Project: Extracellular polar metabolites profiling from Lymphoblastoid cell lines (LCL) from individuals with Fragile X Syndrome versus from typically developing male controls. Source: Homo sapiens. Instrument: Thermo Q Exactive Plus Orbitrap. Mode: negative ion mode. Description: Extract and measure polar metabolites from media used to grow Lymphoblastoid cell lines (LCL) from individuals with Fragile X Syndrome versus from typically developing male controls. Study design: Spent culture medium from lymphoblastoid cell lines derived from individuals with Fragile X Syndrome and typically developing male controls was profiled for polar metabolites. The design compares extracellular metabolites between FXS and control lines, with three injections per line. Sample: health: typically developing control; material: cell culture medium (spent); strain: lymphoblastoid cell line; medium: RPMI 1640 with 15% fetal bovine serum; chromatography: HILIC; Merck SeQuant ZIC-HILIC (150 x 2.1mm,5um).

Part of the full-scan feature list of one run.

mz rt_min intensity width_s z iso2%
200.057 13.93 5.5e4 6 - -
158.035 13.93 5.4e4 6 - -
178.061 13.93 5.3e4 12 - -
169.051 13.93 4.7e4 6 - -
118.950 14.05 5.4e4 98 - -
134.893 14.08 4.1e5 19 - -
98.023 14.08 3.9e5 16 - -
78.958 14.08 3.0e5 123 - -
108.019 14.08 2.2e5 25 - -
96.976 14.08 1.6e5 23 - -
166.061 14.08 1.1e5 7 - -
150.030 14.08 1.0e5 25 - -
191.057 14.08 8.4e4 25 - -
199.073 14.08 7.0e4 6 - -
176.046 14.08 6.9e4 7 - -
137.046 14.08 6.8e4 6 - -
193.072 14.08 6.7e4 16 - -
146.054 14.08 6.6e4 6 - -
211.073 14.08 6.3e4 15 - -
164.082 14.08 6.2e4 7 - -
135.066 14.08 6.1e4 23 - -
230.104 14.08 5.5e4 3 - -
149.035 14.08 5.5e4 6 - -
98.035 14.08 5.5e4 6 - -
162.078 14.08 5.4e4 6 - -
121.028 14.10 3.4e5 9 - -
129.091 14.10 2.1e5 10 - -
143.070 14.10 1.6e5 348 - -
80.964 14.17 4.5e5 6 - -
91.029 14.20 4.0e5 7 - -
136.050 14.20 3.5e5 16 - -
93.008 14.20 1.5e5 25 - -
94.003 14.20 1.0e5 12 - -
134.071 14.20 7.0e4 25 - -
205.072 14.20 6.6e4 26 - -
132.019 14.20 5.5e4 23 - -
122.035 14.22 3.9e5 20 - -
118.040 14.22 3.5e5 25 - -
173.046 14.22 1.3e5 25 - -
116.024 14.22 1.1e5 26 - -
198.078 14.22 1.1e5 18 - -
158.046 14.22 1.0e5 16 - -
190.073 14.22 1.0e5 16 - -
156.056 14.22 7.3e4 7 - -
196.062 14.22 7.2e4 9 - -
183.067 14.22 7.2e4 23 - -
174.066 14.22 7.2e4 22 - -
174.078 14.22 6.7e4 25 - -
213.089 14.22 6.4e4 23 - -
89.013 14.22 6.2e4 9 - -
147.030 14.22 6.2e4 16 - -
200.057 14.22 6.2e4 16 - -
117.020 14.22 5.6e4 6 - -
162.077 14.22 5.1e4 15 - -
142.040 14.22 5.0e4 23 - -
170.046 14.22 4.9e4 7 - -
172.051 14.22 4.8e4 7 - -
115.029 14.22 4.7e4 7 - -
90.932 14.25 2.3e5 19 - -
150.066 14.25 2.2e5 25 - -
201.077 14.25 1.1e5 32 - -
212.094 14.25 6.2e4 16 - -
200.093 14.25 5.8e4 18 - -
204.088 14.25 5.8e4 25 - -
158.071 14.25 4.7e4 15 - -
107.035 14.30 4.5e5 6 - -
98.035 14.32 4.8e4 13 - -
98.023 14.34 3.7e5 15 - -
91.029 14.34 3.6e5 12 - -
121.028 14.34 3.3e5 34 - -
136.050 14.34 2.7e5 9 1 -
160.062 14.34 7.5e4 16 - -
161.082 14.34 7.1e4 25 - -
188.057 14.34 7.1e4 7 - -
135.030 14.34 6.4e4 25 - -
178.061 14.34 5.8e4 7 - -
129.091 14.44 2.2e5 16 - -
80.964 14.49 4.6e5 7 - -
143.107 14.54 3.5e5 18 - -
83.024 14.59 4.6e5 10 - -
134.893 14.59 4.3e5 42 - -
91.029 14.59 3.6e5 6 - -
136.050 14.59 2.4e5 15 - -
190.073 14.59 9.6e4 4 - -
158.046 14.59 8.8e4 7 - -
214.073 14.59 6.5e4 13 - -
183.067 14.59 6.2e4 13 - -
156.056 14.59 5.6e4 9 - -
158.035 14.59 5.2e4 7 - -
146.054 14.59 4.8e4 6 - -
176.941 14.64 5.4e4 86 - -
91.029 14.66 2.8e5 4 - -
94.992 14.66 2.3e5 15 - -
90.932 14.69 2.3e5 88 - -
107.035 14.73 4.6e5 6 - -
121.028 14.73 3.2e5 6 - -
80.964 14.76 4.5e5 7 - -
74.023 14.76 1.8e5 134 - -
146.024 14.76 5.2e4 222 - -
98.023 14.78 4.0e5 34 - -
91.029 14.78 3.9e5 7 1 -
150.066 14.78 1.7e5 22 - -
160.062 14.78 6.2e4 13 - -
96.976 14.81 1.4e5 20 - -
143.107 14.83 3.4e5 15 - -
121.028 14.83 3.3e5 16 - -
91.021 14.83 2.4e5 28 - -
129.091 14.83 2.4e5 41 - -
94.992 14.88 2.5e5 18 - -
150.066 14.95 1.4e5 10 - -
134.893 15.05 3.9e5 7 - -
236.870 15.08 5.1e4 64 - -
91.029 15.10 4.4e5 20 - -
133.051 15.10 3.0e5 15 - -
178.061 15.10 8.4e4 9 - -
177.041 15.10 6.2e4 9 - -
232.084 15.10 6.0e4 4 - -
143.035 15.10 5.2e4 7 - -
180.077 15.10 5.1e4 15 - -
199.073 15.10 5.0e4 15 - -
136.050 15.12 3.7e5 18 - -
96.976 15.12 1.5e5 47 - -
214.073 15.12 1.1e5 9 - -
158.046 15.12 1.1e5 7 - -
147.030 15.12 8.3e4 6 - -
117.020 15.12 8.3e4 7 - -
213.089 15.12 7.7e4 9 - -
200.057 15.12 7.6e4 7 - -
155.035 15.12 6.2e4 7 - -
169.051 15.12 6.1e4 7 - -
203.057 15.12 6.1e4 9 - -
211.073 15.12 5.9e4 7 - -
191.093 15.12 5.5e4 7 - -
149.035 15.12 5.4e4 12 - -
170.046 15.12 5.3e4 7 - -
217.073 15.12 5.2e4 7 - -
115.029 15.12 5.2e4 13 - -
203.093 15.12 4.8e4 15 - -
143.107 15.15 3.5e5 13 - -
121.028 15.15 3.2e5 9 - -
145.086 15.22 5.0e4 85 - -
134.893 15.27 4.6e5 23 - -
121.028 15.27 3.3e5 20 1 -
114.055 15.27 2.7e5 6 - -
81.044 15.27 2.4e5 72 - -
143.107 15.30 3.3e5 20 - -
82.040 15.34 2.3e5 28 - -
98.023 15.37 4.2e5 23 - -
150.066 15.37 2.5e5 34 - -
149.046 15.37 2.0e5 23 - -
94.003 15.37 1.2e5 20 - -
135.030 15.37 8.5e4 28 - -
134.071 15.37 8.0e4 28 - -
98.035 15.37 7.0e4 29 - -
104.024 15.37 6.6e4 15 - -
162.077 15.37 6.3e4 28 - -
191.093 15.37 6.2e4 20 - -
135.066 15.37 5.4e4 22 - -
199.073 15.37 5.4e4 22 - -
219.088 15.37 5.0e4 12 - -
134.035 15.39 4.3e5 22 1 -
118.040 15.39 4.2e5 22 - -
130.040 15.39 3.9e5 22 - -
157.051 15.39 3.8e5 22 1 -
121.051 15.39 3.8e5 29 - -
171.067 15.39 3.4e5 23 - -
159.067 15.39 3.2e5 23 - -
175.062 15.39 2.6e5 22 - -
147.067 15.39 2.4e5 22 - -
187.062 15.39 2.3e5 22 - -
189.077 15.39 2.2e5 22 - -
160.051 15.39 2.0e5 15 - -
93.008 15.39 2.0e5 22 - -
119.024 15.39 2.0e5 22 - -
172.062 15.39 1.9e5 20 - -
173.046 15.39 1.7e5 28 - -
146.035 15.39 1.6e5 18 - -
198.078 15.39 1.5e5 22 - -
144.056 15.39 1.5e5 29 - -
177.077 15.39 1.5e5 26 - -
116.024 15.39 1.4e5 23 - -
201.078 15.39 1.3e5 16 - -
173.082 15.39 1.3e5 23 - -
214.073 15.39 1.2e5 16 - -
190.073 15.39 1.1e5 23 - -
184.062 15.39 1.1e5 16 - -
196.062 15.39 1.0e5 23 - -
178.061 15.39 1.0e5 18 - -
120.019 15.39 1.0e5 22 - -
150.030 15.39 1.0e5 28 - -
191.057 15.39 9.7e4 29 - -
188.057 15.39 9.6e4 22 - -
158.035 15.39 9.0e4 18 - -
133.059 15.39 9.0e4 26 - -
205.072 15.39 9.0e4 22 - -
147.030 15.39 8.9e4 15 - -
183.067 15.39 8.7e4 23 - -
159.030 15.39 8.7e4 22 - -
225.089 15.39 8.4e4 15 - -
176.046 15.39 8.4e4 15 - -
